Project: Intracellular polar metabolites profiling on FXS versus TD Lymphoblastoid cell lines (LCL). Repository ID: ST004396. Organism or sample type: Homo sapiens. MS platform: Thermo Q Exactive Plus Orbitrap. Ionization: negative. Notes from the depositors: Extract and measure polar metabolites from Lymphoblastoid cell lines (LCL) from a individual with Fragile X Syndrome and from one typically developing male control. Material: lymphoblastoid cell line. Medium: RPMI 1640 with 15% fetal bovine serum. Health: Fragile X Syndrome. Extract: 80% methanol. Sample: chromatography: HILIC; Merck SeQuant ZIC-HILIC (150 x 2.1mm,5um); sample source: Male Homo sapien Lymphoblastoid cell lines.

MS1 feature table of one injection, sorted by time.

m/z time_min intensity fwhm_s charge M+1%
321.220 1.95 6.9e4 9 - -
538.520 1.95 4.9e4 14 1 43
327.254 1.95 4.4e4 17 - -
393.189 1.95 4.2e4 7 - -
314.169 1.95 4.0e4 17 - -
343.249 1.95 1.3e5 9 - -
281.143 1.95 1.2e5 7 - -
341.233 1.95 1.2e5 10 - -
301.239 1.95 7.1e4 13 - -
355.168 1.95 6.8e4 11 - -
336.327 1.95 6.1e4 13 - -
401.210 1.95 5.5e4 7 - -
497.168 1.95 5.3e4 9 - -
341.270 1.95 4.9e4 9 - -
239.202 1.95 4.2e4 13 - -
291.173 1.95 3.8e4 9 - -
774.546 1.97 1.2e5 14 1 57
332.208 1.97 1.2e5 9 - -
295.228 1.97 1.1e5 10 1 26
742.541 1.97 9.9e4 17 - -
307.205 1.97 9.5e4 7 - -
847.592 1.97 9.3e4 26 - -
868.572 1.97 8.3e4 16 - -
339.302 1.97 8.0e4 9 - -
716.525 1.97 7.4e4 17 - -
136.862 1.97 7.4e4 13 - -
723.518 1.97 7.1e4 10 - -
776.558 1.97 6.0e4 10 - -
259.119 1.97 5.8e4 10 - -
421.219 1.97 5.3e4 7 - -
287.106 1.97 5.3e4 7 - -
305.140 1.97 5.2e4 14 - -
280.236 1.97 4.7e4 10 - -
267.197 1.97 2.9e5 9 1 20
277.145 1.97 2.1e5 11 1 27
305.189 1.97 1.7e5 7 - -
223.206 1.97 9.4e4 7 - -
346.177 1.97 8.6e4 7 - -
225.072 1.97 8.5e4 7 - -
249.113 1.97 6.0e4 9 - -
371.077 1.97 5.4e4 9 - -
388.156 1.97 4.7e4 11 - -
377.236 1.97 4.5e4 11 - -
283.147 1.97 4.5e4 7 - -
599.501 1.97 4.2e4 11 - -
252.074 1.97 4.0e4 6 - -
301.129 1.97 4.0e4 19 - -
236.096 1.99 3.3e5 7 - -
279.160 1.99 3.2e5 13 1 22
241.072 1.99 2.4e5 7 2 20
279.125 1.99 2.0e5 16 - -
212.979 1.99 1.8e5 6 - -
313.165 1.99 1.7e5 21 - -
134.894 1.99 1.4e5 27 - -
818.557 1.99 1.4e5 16 1 54
371.244 1.99 1.3e5 9 1 23
249.186 1.99 1.3e5 8 1 27
870.588 1.99 1.0e5 19 1 72
842.557 1.99 9.3e4 13 - -
249.078 1.99 9.1e4 7 - -
646.615 1.99 7.1e4 20 - -
225.186 1.99 6.9e4 12 - -
351.182 1.99 6.8e4 10 - -
303.051 1.99 5.9e4 7 - -
335.187 1.99 5.1e4 11 - -
337.166 1.99 5.0e4 14 - -
393.229 1.99 4.7e4 13 - -
281.176 2.00 1.7e5 11 - -
303.233 2.00 9.9e4 22 - -
241.181 2.00 9.6e4 10 - -
228.089 2.00 9.3e4 6 - -
257.139 2.00 8.6e4 20 - -
266.184 2.00 8.4e4 13 - -
474.235 2.00 8.3e4 11 - -
255.197 2.00 7.9e4 9 - -
239.105 2.00 7.8e4 13 - -
321.171 2.00 7.4e4 11 - -
346.187 2.00 6.7e4 9 - -
413.197 2.00 6.3e4 9 - -
607.110 2.00 5.3e4 9 - -
671.466 2.00 5.1e4 14 - -
337.202 2.00 4.1e4 11 - -
367.213 2.00 4.0e4 19 - -
552.274 2.00 3.9e4 10 - -
433.333 2.00 3.8e4 10 - -
307.155 2.02 3.7e5 10 1 18
255.160 2.02 3.3e5 11 1 19
213.186 2.02 3.0e5 10 - -
263.142 2.02 2.7e5 7 1 16
792.540 2.02 2.7e5 16 1 49
295.155 2.02 2.6e5 11 1 21
311.151 2.02 2.4e5 11 1 22
247.170 2.02 2.0e5 10 1 17
195.138 2.02 2.0e5 11 - -
325.202 2.02 1.9e5 11 - -
251.165 2.02 1.6e5 13 1 15
376.234 2.02 1.5e5 10 - -
341.161 2.02 1.3e5 15 - -
269.176 2.02 1.2e5 10 - -
219.175 2.02 1.1e5 13 - -
